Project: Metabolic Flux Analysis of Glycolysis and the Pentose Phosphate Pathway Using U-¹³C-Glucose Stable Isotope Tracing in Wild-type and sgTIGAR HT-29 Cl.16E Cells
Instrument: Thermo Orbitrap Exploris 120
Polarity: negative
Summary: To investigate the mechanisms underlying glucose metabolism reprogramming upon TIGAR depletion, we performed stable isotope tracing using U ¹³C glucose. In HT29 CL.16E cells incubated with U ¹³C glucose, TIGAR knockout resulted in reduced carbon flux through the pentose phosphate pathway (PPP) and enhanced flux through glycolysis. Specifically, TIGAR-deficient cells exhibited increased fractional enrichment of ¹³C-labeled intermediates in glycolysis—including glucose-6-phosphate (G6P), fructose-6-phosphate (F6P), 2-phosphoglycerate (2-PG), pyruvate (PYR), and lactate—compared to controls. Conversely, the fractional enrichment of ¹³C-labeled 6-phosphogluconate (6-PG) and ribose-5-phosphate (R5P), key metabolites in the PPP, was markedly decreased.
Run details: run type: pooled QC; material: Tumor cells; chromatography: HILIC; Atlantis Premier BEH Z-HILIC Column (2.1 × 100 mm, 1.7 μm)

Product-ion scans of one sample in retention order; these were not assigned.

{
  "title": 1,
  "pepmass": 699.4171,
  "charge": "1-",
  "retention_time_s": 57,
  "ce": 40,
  "m_z": [203.0870, 202.0788, 201.0717, 61.9885, 59.0141],
  "abundance": [840, 1000, 196, 55, 38]
}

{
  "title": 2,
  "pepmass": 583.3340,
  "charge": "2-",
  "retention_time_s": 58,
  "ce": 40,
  "m_z": [583.3278, 203.0867, 202.1031, 202.0788, 201.0712, 146.9654, 96.2968, 74.7769, 61.9884, 59.0139],
  "abundance": [41, 890, 56, 1000, 245, 40, 28, 28, 66, 61]
}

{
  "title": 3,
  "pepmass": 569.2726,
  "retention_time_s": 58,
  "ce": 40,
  "m_z": [569.2772, 467.5353, 253.2181, 203.0869, 202.0788, 201.0720, 197.1642, 152.9959, 124.8756, 78.9592],
  "abundance": [59, 34, 62, 848, 1000, 195, 29, 70, 30, 48]
}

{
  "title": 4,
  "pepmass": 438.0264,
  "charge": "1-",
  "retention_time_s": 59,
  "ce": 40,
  "m_z": [375.0282, 353.0497, 203.0869, 202.9772, 202.0788, 201.0716, 189.9491, 91.9743, 79.9572, 50.0321],
  "abundance": [43, 279, 887, 47, 1000, 278, 27, 30, 30, 30]
}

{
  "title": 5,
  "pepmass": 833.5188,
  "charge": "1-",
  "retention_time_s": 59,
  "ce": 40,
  "m_z": [501.5144, 458.2734, 267.3179, 203.0867, 202.0788, 201.0710, 146.9668, 130.1049, 61.9884, 61.9418],
  "abundance": [28, 28, 31, 840, 1000, 216, 36, 30, 51, 29]
}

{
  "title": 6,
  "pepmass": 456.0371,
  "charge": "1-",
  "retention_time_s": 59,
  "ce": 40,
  "m_z": [375.0310, 271.0771, 217.7507, 203.0867, 202.0788, 201.0719, 194.9403, 146.9662, 91.9624, 61.9884],
  "abundance": [208, 54, 29, 813, 1000, 261, 36, 42, 32, 50]
}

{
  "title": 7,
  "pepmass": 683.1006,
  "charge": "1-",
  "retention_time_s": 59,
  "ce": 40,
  "m_z": [639.7008, 203.0866, 202.0788, 201.0729, 115.8951, 61.9883],
  "abundance": [31, 895, 1000, 169, 26, 43]
}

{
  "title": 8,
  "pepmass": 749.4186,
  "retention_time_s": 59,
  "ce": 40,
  "m_z": [606.9084, 253.2176, 229.7418, 203.0870, 202.0788, 201.0716, 61.9885],
  "abundance": [24, 77, 27, 714, 1000, 209, 66]
}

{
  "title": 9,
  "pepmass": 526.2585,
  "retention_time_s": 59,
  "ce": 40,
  "m_z": [203.0871, 203.0519, 202.0788, 201.0721, 78.9589, 61.9887, 59.0142],
  "abundance": [779, 27, 1000, 209, 31, 64, 23]
}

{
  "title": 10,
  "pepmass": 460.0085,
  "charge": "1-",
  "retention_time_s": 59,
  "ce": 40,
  "m_z": [375.0320, 271.0765, 203.0864, 202.1029, 202.0788, 201.0717, 146.9659, 122.0971, 86.9092, 61.9884],
  "abundance": [177, 39, 807, 50, 1000, 215, 28, 26, 26, 55]
}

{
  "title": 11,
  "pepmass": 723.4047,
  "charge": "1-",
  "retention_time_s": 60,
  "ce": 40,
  "m_z": [631.4034, 599.8236, 539.4377, 490.5282, 203.0868, 202.0788, 202.0558, 201.0717, 109.9445, 61.9885],
  "abundance": [29, 28, 29, 28, 864, 1000, 60, 280, 26, 36]
}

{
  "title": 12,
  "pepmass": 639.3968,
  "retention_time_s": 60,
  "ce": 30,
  "m_z": [639.3959, 237.7694, 203.0870, 202.0788, 201.0716, 155.8968, 146.9659, 101.0244, 77.9941, 59.0139],
  "abundance": [83, 30, 815, 1000, 217, 32, 56, 42, 30, 66]
}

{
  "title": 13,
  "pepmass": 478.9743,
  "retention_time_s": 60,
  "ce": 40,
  "m_z": [282.2512, 281.2484, 266.3259, 203.0872, 203.0511, 202.0788, 201.0718, 151.9196, 78.9592, 61.9886],
  "abundance": [46, 96, 35, 869, 38, 1000, 271, 38, 35, 45]
}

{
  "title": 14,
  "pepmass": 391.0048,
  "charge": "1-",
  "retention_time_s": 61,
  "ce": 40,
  "m_z": [391.0049, 271.0758, 203.0869, 203.0513, 202.0788, 201.0717, 195.7948, 180.9747],
  "abundance": [229, 99, 871, 44, 1000, 246, 34, 31]
}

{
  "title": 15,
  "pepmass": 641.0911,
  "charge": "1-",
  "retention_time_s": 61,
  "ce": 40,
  "m_z": [306.9633, 203.0867, 202.0788, 202.0559, 201.0715, 61.9884],
  "abundance": [31, 978, 1000, 66, 263, 48]
}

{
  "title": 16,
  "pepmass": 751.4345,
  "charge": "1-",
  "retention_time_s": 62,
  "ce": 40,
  "m_z": [751.4327, 659.4357, 375.0313, 255.2339, 203.0870, 202.0788, 201.0714, 196.1349, 178.1246, 61.9886],
  "abundance": [82, 61, 84, 129, 802, 1000, 211, 131, 42, 62]
}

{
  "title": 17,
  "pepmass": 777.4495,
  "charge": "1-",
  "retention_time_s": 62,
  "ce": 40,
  "m_z": [777.4542, 281.2494, 203.0872, 202.1028, 202.0788, 201.0722, 196.1332, 178.1225, 78.9594, 61.9884],
  "abundance": [55, 166, 736, 58, 1000, 223, 40, 39, 36, 39]
}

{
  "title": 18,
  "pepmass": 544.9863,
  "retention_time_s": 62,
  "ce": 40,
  "m_z": [375.0317, 203.0867, 202.0788, 201.0724, 152.9966, 78.9592, 61.9886],
  "abundance": [268, 767, 1000, 209, 75, 42, 56]
}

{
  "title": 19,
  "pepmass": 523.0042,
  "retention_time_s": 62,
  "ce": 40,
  "m_z": [436.2541, 435.2514, 353.0494, 203.0875, 202.0788, 201.0719, 153.9996, 152.9962, 78.9591, 61.9886],
  "abundance": [123, 81, 160, 829, 1000, 173, 63, 499, 203, 82]
}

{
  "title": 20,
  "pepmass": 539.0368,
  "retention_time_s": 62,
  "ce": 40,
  "m_z": [375.0311, 203.0870, 202.9771, 202.0788, 201.0720, 61.9884],
  "abundance": [269, 819, 31, 1000, 195, 53]
}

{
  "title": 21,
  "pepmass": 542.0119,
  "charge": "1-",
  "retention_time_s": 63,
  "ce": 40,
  "m_z": [384.8524, 375.0294, 256.9673, 203.0865, 202.0788, 201.0710, 61.9884],
  "abundance": [37, 276, 28, 837, 1000, 208, 55]
}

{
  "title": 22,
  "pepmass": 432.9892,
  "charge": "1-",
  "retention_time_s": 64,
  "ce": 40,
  "m_z": [428.4098, 375.0320, 309.3525, 271.0781, 203.0868, 202.0788, 201.0714, 146.9664, 61.9886, 51.0644],
  "abundance": [33, 329, 32, 53, 907, 1000, 241, 32, 56, 33]
}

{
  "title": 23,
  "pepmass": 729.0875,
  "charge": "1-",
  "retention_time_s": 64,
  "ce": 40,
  "m_z": [700.0238, 608.7902, 375.0300, 353.0477, 203.0870, 202.0788, 201.0718, 93.0347, 79.9577, 61.9885],
  "abundance": [32, 34, 57, 315, 829, 1000, 202, 41, 38, 56]
}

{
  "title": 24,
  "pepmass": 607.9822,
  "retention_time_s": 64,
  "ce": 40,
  "m_z": [457.4033, 375.0320, 353.0496, 203.0871, 202.0788, 201.0715, 152.9950, 146.9660, 92.9645, 61.9886],
  "abundance": [36, 42, 51, 769, 1000, 231, 34, 32, 39, 83]
}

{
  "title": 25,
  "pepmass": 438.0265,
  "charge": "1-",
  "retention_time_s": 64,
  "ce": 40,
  "m_z": [375.0316, 353.0487, 271.0770, 203.0867, 202.0788, 202.0557, 201.0711, 195.0448, 93.0346, 79.9573],
  "abundance": [196, 1000, 34, 505, 547, 35, 178, 60, 110, 135]
}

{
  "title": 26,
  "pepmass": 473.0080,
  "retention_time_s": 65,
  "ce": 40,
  "m_z": [412.7052, 391.0047, 375.0303, 327.2132, 271.0764, 203.0868, 202.0788, 201.0716, 187.1668, 61.9885],
  "abundance": [33, 110, 139, 32, 54, 852, 1000, 216, 32, 55]
}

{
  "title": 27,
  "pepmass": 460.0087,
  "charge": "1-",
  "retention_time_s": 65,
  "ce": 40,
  "m_z": [375.0314, 374.9740, 271.0777, 251.1926, 243.0822, 203.0872, 202.0788, 201.0721, 146.9661, 61.9885],
  "abundance": [792, 71, 191, 30, 74, 848, 1000, 198, 69, 236]
}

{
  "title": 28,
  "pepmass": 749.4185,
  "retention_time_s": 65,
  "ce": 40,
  "m_z": [698.1056, 544.6053, 335.1212, 253.2175, 203.0868, 202.0788, 201.0723, 196.1346, 94.0196, 61.9885],
  "abundance": [37, 40, 33, 85, 837, 1000, 210, 42, 37, 65]
}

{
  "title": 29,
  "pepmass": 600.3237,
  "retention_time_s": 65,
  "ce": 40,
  "m_z": [600.3234, 412.3351, 375.0325, 284.2670, 203.0864, 202.0788, 201.0711, 146.9659, 78.9595, 61.9885],
  "abundance": [94, 38, 113, 39, 1000, 979, 221, 37, 39, 61]
}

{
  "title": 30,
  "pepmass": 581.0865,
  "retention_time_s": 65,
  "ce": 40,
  "m_z": [581.0874, 375.0314, 281.9945, 281.2505, 271.0763, 203.0867, 202.0788, 201.0712, 74.0368, 61.9885],
  "abundance": [55, 331, 48, 48, 56, 948, 1000, 233, 41, 46]
}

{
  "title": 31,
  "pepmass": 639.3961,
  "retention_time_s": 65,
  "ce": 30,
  "m_z": [375.0294, 225.2731, 203.0867, 202.0788, 201.0717],
  "abundance": [72, 36, 750, 1000, 172]
}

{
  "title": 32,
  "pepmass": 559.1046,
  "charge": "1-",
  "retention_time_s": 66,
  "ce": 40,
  "m_z": [375.0301, 353.0489, 342.6663, 216.7489, 203.0866, 202.0788, 202.0564, 201.0715, 145.0428, 109.1463],
  "abundance": [212, 94, 32, 32, 822, 1000, 46, 247, 33, 33]
}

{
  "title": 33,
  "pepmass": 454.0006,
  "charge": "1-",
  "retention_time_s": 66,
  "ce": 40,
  "m_z": [353.0507, 290.0255, 205.0484, 203.0865, 202.0788, 201.0709, 97.0390, 61.9886],
  "abundance": [180, 44, 60, 671, 1000, 216, 29, 92]
}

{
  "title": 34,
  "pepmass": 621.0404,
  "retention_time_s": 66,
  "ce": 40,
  "m_z": [472.5217, 375.0326, 329.8497, 203.0868, 202.0788, 201.0718, 182.2145, 152.9961, 146.9660, 61.9884],
  "abundance": [33, 204, 33, 826, 1000, 192, 32, 34, 38, 39]
}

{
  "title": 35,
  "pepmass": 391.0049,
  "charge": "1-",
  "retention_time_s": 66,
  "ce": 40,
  "m_z": [391.0047, 343.2991, 290.0279, 271.0766, 243.0809, 216.0003, 203.0872, 202.0788, 201.0713, 61.9886],
  "abundance": [598, 35, 61, 236, 56, 37, 848, 1000, 254, 94]
}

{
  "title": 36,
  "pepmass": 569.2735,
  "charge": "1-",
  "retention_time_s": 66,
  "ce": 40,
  "m_z": [569.2700, 309.3348, 253.2188, 203.0870, 202.1026, 202.0788, 201.0715, 152.9962, 78.9591, 61.9885],
  "abundance": [92, 36, 74, 828, 50, 1000, 266, 82, 66, 47]
}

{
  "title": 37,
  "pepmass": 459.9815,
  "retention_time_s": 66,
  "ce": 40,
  "m_z": [375.0312, 290.0251, 285.7580, 271.0771, 203.0868, 202.0788, 201.0715, 146.9664, 79.9576, 61.9884],
  "abundance": [826, 44, 34, 192, 778, 1000, 281, 72, 40, 175]
}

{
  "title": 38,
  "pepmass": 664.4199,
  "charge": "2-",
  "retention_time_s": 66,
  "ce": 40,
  "m_z": [976.8739, 721.1627, 421.2647, 375.0314, 255.2317, 203.0870, 202.0788, 201.0715, 146.9665, 125.0972],
  "abundance": [35, 36, 36, 71, 57, 799, 1000, 262, 60, 53]
}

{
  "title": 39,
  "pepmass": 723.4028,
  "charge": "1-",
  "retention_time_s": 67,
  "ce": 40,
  "m_z": [430.3205, 375.0281, 203.0871, 202.0788, 201.0728, 133.1733, 61.9884, 51.9202],
  "abundance": [31, 38, 778, 1000, 194, 29, 45, 43]
}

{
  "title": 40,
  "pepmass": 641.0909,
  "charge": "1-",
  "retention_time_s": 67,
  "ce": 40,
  "m_z": [402.7798, 203.0864, 202.0788, 202.0559, 201.0705],
  "abundance": [36, 877, 1000, 66, 205]
}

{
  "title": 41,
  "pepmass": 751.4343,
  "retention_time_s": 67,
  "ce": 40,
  "m_z": [659.4412, 375.0306, 271.0764, 255.2337, 254.1404, 203.0870, 202.0788, 201.0711, 196.1346, 61.9885],
  "abundance": [73, 233, 42, 118, 37, 722, 1000, 188, 96, 75]
}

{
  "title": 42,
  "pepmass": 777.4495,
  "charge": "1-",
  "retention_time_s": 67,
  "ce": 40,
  "m_z": [685.4554, 292.2391, 281.2482, 254.1401, 203.0869, 202.0788, 202.0558, 201.0708, 196.1344, 61.9888],
  "abundance": [54, 38, 110, 57, 783, 1000, 64, 196, 72, 40]
}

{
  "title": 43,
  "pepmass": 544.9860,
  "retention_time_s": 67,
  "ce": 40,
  "m_z": [441.3317, 375.0295, 271.0743, 203.0865, 202.0788, 201.0715, 152.9962, 146.9656, 64.0651, 61.9886],
  "abundance": [36, 348, 40, 876, 1000, 279, 77, 58, 33, 61]
}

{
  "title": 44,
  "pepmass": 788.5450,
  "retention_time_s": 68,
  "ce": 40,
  "m_z": [714.5156, 422.2424, 375.0308, 253.2168, 203.0874, 202.9784, 202.0788, 201.0721, 200.0026, 61.9886],
  "abundance": [50, 38, 107, 133, 746, 43, 1000, 224, 43, 64]
}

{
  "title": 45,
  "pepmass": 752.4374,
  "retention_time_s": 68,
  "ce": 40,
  "m_z": [732.4210, 586.9773, 403.9400, 376.0301, 375.0313, 203.0871, 202.0788, 201.0712, 146.9661, 61.9884],
  "abundance": [40, 43, 35, 42, 79, 853, 1000, 254, 40, 69]
}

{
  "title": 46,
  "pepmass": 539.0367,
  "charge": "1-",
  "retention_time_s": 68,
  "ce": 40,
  "m_z": [391.0440, 375.0321, 351.0736, 271.0753, 203.0871, 202.0788, 201.0722, 146.9665, 88.1028, 61.9885],
  "abundance": [35, 299, 36, 48, 899, 1000, 228, 37, 35, 56]
}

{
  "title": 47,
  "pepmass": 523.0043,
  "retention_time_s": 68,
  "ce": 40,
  "m_z": [436.2568, 435.2520, 375.0321, 353.0479, 203.0865, 202.0788, 201.0715, 152.9960, 78.9589, 61.9884],
  "abundance": [117, 62, 85, 191, 737, 1000, 210, 490, 211, 50]
}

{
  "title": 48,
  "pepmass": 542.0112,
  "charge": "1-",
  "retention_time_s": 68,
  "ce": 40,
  "m_z": [510.7256, 375.0318, 337.0656, 231.0763, 219.2007, 203.0869, 202.0788, 201.0721, 61.9884],
  "abundance": [46, 354, 40, 36, 33, 807, 1000, 194, 86]
}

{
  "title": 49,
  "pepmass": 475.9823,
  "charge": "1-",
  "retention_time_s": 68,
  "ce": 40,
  "m_z": [391.0051, 375.0308, 271.0762, 213.0710, 203.0870, 202.0788, 202.0587, 201.0717, 61.9884],
  "abundance": [57, 150, 76, 37, 830, 1000, 38, 222, 65]
}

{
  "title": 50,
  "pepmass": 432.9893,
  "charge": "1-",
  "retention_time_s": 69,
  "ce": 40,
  "m_z": [380.2404, 375.0313, 271.0772, 203.0868, 202.0788, 201.0713, 146.9658, 96.9627, 61.9886],
  "abundance": [32, 305, 51, 775, 1000, 266, 49, 37, 72]
}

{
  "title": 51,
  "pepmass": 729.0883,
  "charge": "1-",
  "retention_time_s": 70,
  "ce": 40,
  "m_z": [621.3593, 520.8735, 469.1763, 353.0491, 203.0869, 202.0788, 201.0718, 79.9392, 74.0482, 61.9886],
  "abundance": [39, 36, 39, 178, 869, 1000, 240, 31, 40, 80]
}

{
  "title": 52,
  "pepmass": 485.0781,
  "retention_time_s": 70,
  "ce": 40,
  "m_z": [480.2570, 462.1190, 449.9360, 203.0867, 203.0513, 202.0788, 201.0721, 175.8032, 59.0139],
  "abundance": [37, 33, 31, 873, 34, 1000, 201, 33, 156]
}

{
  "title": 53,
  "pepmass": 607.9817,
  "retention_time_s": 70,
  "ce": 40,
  "m_z": [585.6963, 577.6237, 451.9355, 357.0380, 353.0497, 203.0872, 202.0788, 201.0710, 61.9883],
  "abundance": [44, 36, 33, 34, 63, 856, 1000, 234, 66]
}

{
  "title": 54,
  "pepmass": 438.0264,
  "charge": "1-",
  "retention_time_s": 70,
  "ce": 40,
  "m_z": [375.0312, 353.0495, 273.0898, 203.0866, 202.0788, 201.0717, 195.0455, 93.0345, 79.9576, 61.9884],
  "abundance": [163, 1000, 38, 733, 901, 193, 65, 120, 80, 51]
}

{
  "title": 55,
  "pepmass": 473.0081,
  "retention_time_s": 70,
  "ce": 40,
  "m_z": [391.0066, 375.0313, 366.1173, 271.0777, 270.8975, 203.0873, 202.0788, 201.0708, 61.9885],
  "abundance": [67, 83, 34, 37, 26, 753, 1000, 217, 39]
}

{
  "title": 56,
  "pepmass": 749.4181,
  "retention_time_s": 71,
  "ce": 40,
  "m_z": [657.4192, 329.8713, 253.2173, 203.0871, 202.0788, 201.0719, 160.1049, 139.8317, 61.9884],
  "abundance": [44, 30, 50, 796, 1000, 180, 32, 27, 50]
}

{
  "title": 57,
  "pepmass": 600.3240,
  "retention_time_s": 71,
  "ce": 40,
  "m_z": [600.3231, 427.1639, 375.0316, 284.2663, 283.2669, 203.0869, 202.0788, 201.0723, 78.9592, 61.9883],
  "abundance": [98, 38, 70, 39, 35, 847, 1000, 228, 41, 50]
}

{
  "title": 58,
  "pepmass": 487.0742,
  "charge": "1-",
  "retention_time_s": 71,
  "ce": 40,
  "m_z": [356.2703, 203.0869, 202.0788, 202.0558, 201.0719, 146.9659, 61.9886, 59.0140],
  "abundance": [31, 907, 1000, 60, 195, 32, 74, 104]
}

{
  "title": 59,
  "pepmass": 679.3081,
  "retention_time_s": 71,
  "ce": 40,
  "m_z": [597.2993, 281.2487, 203.0868, 202.0788, 201.0723, 152.9970, 136.8810, 131.9061, 78.9600, 61.9885],
  "abundance": [65, 51, 852, 1000, 282, 33, 33, 33, 30, 76]
}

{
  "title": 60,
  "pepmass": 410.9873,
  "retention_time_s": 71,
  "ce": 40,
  "m_z": [375.0317, 353.0516, 246.9816, 211.2354, 203.0868, 202.0788, 201.0719, 141.0177, 139.9789, 59.0140],
  "abundance": [83, 41, 63, 33, 798, 1000, 256, 67, 31, 77]
}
